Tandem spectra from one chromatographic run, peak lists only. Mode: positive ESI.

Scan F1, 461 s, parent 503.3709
81.033 7
81.073 4
99.082 72
100.086 7
101.097 19
115.077 18
117.092 97
118.096 11
135.102 4
157.123 100
158.128 9
159.138 5
175.133 74
176.139 16
193.144 4
195.155 5
215.165 15
231.168 5
233.176 54
234.179 10
251.188 5
273.209 6
291.217 22
349.259 9
407.304 7
425.306 6
465.348 7
483.354 5

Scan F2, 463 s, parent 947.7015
115.080 9
115.113 37
117.086 9
159.134 9
173.155 99
174.158 25
191.170 24
231.196 51
232.201 24
235.185 20
249.202 24
289.235 9
289.258 10
291.223 15
293.223 11
307.246 22
347.290 13
349.262 10
365.286 24
366.295 9
367.267 11
409.327 10
581.438 17
696.533 9
887.665 100
888.668 21
889.684 20
890.675 14

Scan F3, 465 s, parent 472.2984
115.113 18
118.096 16
161.003 16
168.989 25
173.119 15
173.152 16
174.156 21
175.067 18
189.006 23
191.002 21
191.014 16
209.017 16
210.037 16
211.037 18
223.991 22
247.021 16
247.051 29
249.053 39
251.053 16
262.122 22
263.045 15
304.116 18
349.128 16
349.258 16
365.146 16
406.186 20
463.291 18
472.297 100

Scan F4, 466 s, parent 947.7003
101.096 12
115.112 62
117.091 28
159.139 14
173.155 100
174.159 14
175.132 14
177.146 12
189.148 28
191.164 30
231.195 60
232.197 13
233.175 17
249.207 25
289.239 36
291.223 13
307.249 24
347.278 16
347.302 20
365.319 16
423.331 12
424.335 12
481.368 18
599.486 12
887.669 72
888.670 22
889.680 29
890.673 13

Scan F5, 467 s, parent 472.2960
115.113 23
173.155 32
189.003 22
190.021 21
191.017 20
202.099 18
207.009 15
231.056 17
231.201 20
233.064 18
245.094 15
247.054 18
249.062 50
251.048 15
252.054 22
277.073 20
305.098 17
307.075 19
307.104 29
363.137 20
366.154 16
377.702 18
407.176 20
412.144 22
419.189 16
423.182 20
425.173 19
472.296 100

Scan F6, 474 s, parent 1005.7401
101.097 14
115.114 51
159.139 12
173.154 100
174.158 12
175.141 14
176.130 14
231.196 44
233.180 12
233.228 12
249.170 12
249.207 22
289.241 37
290.242 15
307.240 17
347.244 13
347.293 17
348.278 21
354.275 13
365.302 17
465.345 25
483.345 13
521.407 15
697.516 17
715.518 13
756.566 12
945.704 82
946.709 47

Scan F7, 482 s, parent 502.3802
99.082 4
101.098 8
115.076 10
115.113 40
116.116 3
117.092 100
118.095 7
173.155 33
174.155 4
175.134 55
176.138 6
231.196 3
233.176 28
234.178 4
291.218 8
349.257 5

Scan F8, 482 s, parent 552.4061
81.069 8
99.082 59
100.096 9
101.084 8
101.099 10
106.064 9
115.076 49
116.081 9
117.091 100
117.114 9
118.095 22
135.105 8
157.123 76
157.185 8
166.140 11
175.134 74
176.136 20
178.142 8
231.174 9
233.176 69
235.182 8
249.176 9
291.219 22
349.260 13
407.297 10
425.284 8
465.349 11
483.359 13

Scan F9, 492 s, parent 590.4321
80.075 13
87.042 12
87.079 12
99.081 47
99.105 13
102.100 17
115.077 26
117.091 92
118.092 12
118.109 14
133.088 12
157.124 100
173.119 15
175.132 87
191.128 14
194.150 13
215.166 52
231.157 13
233.177 62
234.180 12
251.189 17
349.256 19
389.359 13
407.301 13
429.258 22
465.335 27
466.350 13
570.349 12

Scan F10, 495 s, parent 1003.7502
101.098 18
115.080 15
115.114 47
116.112 13
117.093 17
159.147 16
173.154 100
174.159 21
175.133 17
175.153 19
176.138 16
191.163 33
192.173 14
231.194 80
233.174 31
289.239 23
290.242 17
292.235 13
307.264 14
347.296 26
348.284 28
349.268 15
365.279 14
405.332 13
423.333 18
463.411 19
541.423 15
1003.739 16

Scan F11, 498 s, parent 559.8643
115.112 14
117.092 21
173.155 31
174.151 25
191.021 12
193.019 15
231.053 19
231.202 12
233.171 15
247.042 26
251.037 14
251.058 13
262.077 17
264.063 14
305.112 17
307.078 18
307.112 29
309.232 14
347.140 14
348.143 18
365.163 20
366.154 15
369.197 14
479.256 16
481.214 14
539.266 16
543.269 15
559.869 100

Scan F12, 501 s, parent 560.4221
99.080 5
100.084 3
101.097 9
115.076 12
115.112 61
116.116 8
117.092 100
118.096 9
135.102 6
157.123 5
159.137 4
173.155 39
174.159 6
175.134 61
176.138 6
203.150 3
231.195 6
233.176 22
234.183 7
247.047 7
249.061 5
289.234 4
291.220 15
349.261 13
365.146 6
407.300 4
465.347 4
542.406 3

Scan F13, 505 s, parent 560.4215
99.082 5
101.098 8
115.076 13
115.113 54
116.117 6
117.092 100
118.095 6
135.104 4
157.122 3
173.124 4
173.154 65
174.157 7
175.135 75
176.137 11
231.195 4
233.176 34
234.179 8
291.218 13
292.222 3
349.259 8
407.303 4
425.311 3
465.344 4
541.398 3

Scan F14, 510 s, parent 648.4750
99.079 49
100.080 20
101.093 23
115.075 64
116.084 18
117.092 69
118.099 26
135.104 23
157.125 100
158.128 22
160.127 20
175.131 95
181.075 25
215.166 68
231.165 19
233.177 95
234.126 20
234.182 34
271.191 18
273.208 32
291.220 32
291.334 20
367.262 33
496.374 22
523.384 23
541.386 21
581.437 45
583.421 23

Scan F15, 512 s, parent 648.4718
99.081 31
100.084 18
101.095 38
115.076 29
117.012 19
117.091 74
119.109 18
157.105 26
157.125 100
158.133 22
159.144 17
165.043 21
175.133 49
176.136 29
205.111 18
215.167 38
233.175 45
234.177 25
249.207 18
291.216 51
307.215 17
349.250 35
350.262 25
407.303 29
466.361 27
483.350 18
541.470 18
581.451 20

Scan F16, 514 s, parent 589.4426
99.083 4
101.096 10
115.075 9
115.113 63
116.116 8
117.092 100
118.094 5
173.118 4
173.154 52
174.159 7
175.133 60
176.138 10
231.194 7
232.202 4
233.175 33
233.210 4
234.177 4
291.218 13
292.220 5
309.227 6
349.258 9
407.303 4

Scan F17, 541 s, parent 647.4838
99.081 9
101.098 10
115.076 14
115.113 78
116.116 9
117.092 100
118.094 4
135.103 5
157.124 5
159.138 8
173.118 9
173.154 78
174.159 11
175.135 60
175.170 4
176.136 8
231.170 5
231.197 16
233.176 52
234.178 11
291.219 14
292.217 8
293.229 5
349.259 12
350.264 5
407.300 7
425.315 4
465.340 5

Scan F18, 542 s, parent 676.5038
101.097 22
115.075 31
115.113 85
116.115 10
117.091 100
135.102 27
145.124 12
149.969 9
159.138 15
173.155 99
174.160 9
175.093 9
175.134 82
176.140 17
205.031 9
231.193 18
233.176 52
251.189 9
291.214 39
292.217 12
309.225 9
323.259 9
349.256 28
350.335 10
367.265 9
407.301 17
465.346 18
581.442 10

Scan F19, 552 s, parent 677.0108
83.089 9
99.082 11
101.097 24
108.086 11
115.075 22
115.113 76
116.118 11
117.092 100
118.097 9
133.086 7
157.122 7
159.138 15
173.119 13
173.154 77
174.158 14
175.134 70
176.138 7
203.167 9
217.176 8
231.199 11
233.176 55
233.274 6
291.216 20
349.258 10
407.300 9
465.360 7
466.346 7
524.386 6

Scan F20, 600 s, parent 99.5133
79.002 55
79.016 38
88.005 44
88.024 59
89.994 59
97.012 100
97.030 31

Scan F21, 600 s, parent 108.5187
81.935 23
89.011 70
92.948 59
95.028 55
97.012 91
98.017 68
98.110 36
98.962 61
100.013 55
106.017 100

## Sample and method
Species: Homo sapiens
Acquired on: maXis
Preparation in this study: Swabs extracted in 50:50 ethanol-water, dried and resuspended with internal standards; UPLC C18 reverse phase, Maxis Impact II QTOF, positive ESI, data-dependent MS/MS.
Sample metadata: material: skin swab, armpit; clinical group: healthy; time: Week 10; method: reverse phase C18, positive ESI, Maxis Impact II
Data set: Lululemon clothes study
